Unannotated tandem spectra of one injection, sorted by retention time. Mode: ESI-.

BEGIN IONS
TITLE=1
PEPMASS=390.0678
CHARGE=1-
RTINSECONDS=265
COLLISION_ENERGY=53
61.9883 100
327.0718 37
91.9739 37
151.0421 30
63.0812 25
65.9679 23
END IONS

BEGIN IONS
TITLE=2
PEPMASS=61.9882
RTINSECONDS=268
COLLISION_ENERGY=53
61.9883 100
END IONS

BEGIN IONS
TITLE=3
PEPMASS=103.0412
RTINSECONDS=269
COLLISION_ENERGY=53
59.0136 100
103.0412 58
57.0342 51
64.0418 42
60.0841 39
END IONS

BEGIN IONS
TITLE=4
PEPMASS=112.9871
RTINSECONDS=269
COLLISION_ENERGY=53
68.9957 100
69.0347 22
50.9657 13
54.0653 13
END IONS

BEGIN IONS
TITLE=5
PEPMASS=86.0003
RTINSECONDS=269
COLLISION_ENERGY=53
86.0003 100
75.9986 23
57.3242 22
79.0669 21
END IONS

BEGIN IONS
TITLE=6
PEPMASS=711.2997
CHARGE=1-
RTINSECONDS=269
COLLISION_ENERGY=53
79.9577 100
498.2900 66
91.9741 20
289.2351 16
267.1093 15
80.9655 14
253.2457 12
125.9540 11
74.0793 11
END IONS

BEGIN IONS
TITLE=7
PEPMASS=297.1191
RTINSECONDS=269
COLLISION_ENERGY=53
79.9579 100
183.0138 46
188.0012 41
104.0464 35
71.0398 35
END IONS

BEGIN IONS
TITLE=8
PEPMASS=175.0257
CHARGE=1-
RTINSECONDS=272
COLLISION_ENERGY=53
87.0095 100
69.0346 15
91.9747 13
84.0585 6
END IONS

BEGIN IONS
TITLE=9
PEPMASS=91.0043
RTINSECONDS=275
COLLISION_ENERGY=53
50.5405 100
END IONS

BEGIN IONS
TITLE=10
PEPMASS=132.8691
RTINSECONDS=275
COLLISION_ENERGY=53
132.8695 100
91.9753 64
96.9296 28
92.8860 27
57.0245 25
54.9917 23
END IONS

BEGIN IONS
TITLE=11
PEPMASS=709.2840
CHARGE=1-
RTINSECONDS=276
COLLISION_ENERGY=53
79.9578 100
496.2721 32
80.9656 17
305.8841 15
647.9573 15
539.7358 14
104.8991 13
END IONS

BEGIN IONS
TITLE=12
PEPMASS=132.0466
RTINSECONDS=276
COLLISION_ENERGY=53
132.0473 100
101.8931 72
119.9786 68
116.9418 67
END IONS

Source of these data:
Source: Rattus norvegicus
Acquired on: Thermo Q Exactive Orbitrap
Study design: Untargeted serum metabolomics of rats tested the effect of chronic social isolation, a depression model, and of chronic fluoxetine treatment. Group-housed control and isolated rats received fluoxetine or saline vehicle for 3 weeks.
Material: serum
Health: control (group housed)
Time: 3 weeks treatment
Treatment: vehicle (saline)
Run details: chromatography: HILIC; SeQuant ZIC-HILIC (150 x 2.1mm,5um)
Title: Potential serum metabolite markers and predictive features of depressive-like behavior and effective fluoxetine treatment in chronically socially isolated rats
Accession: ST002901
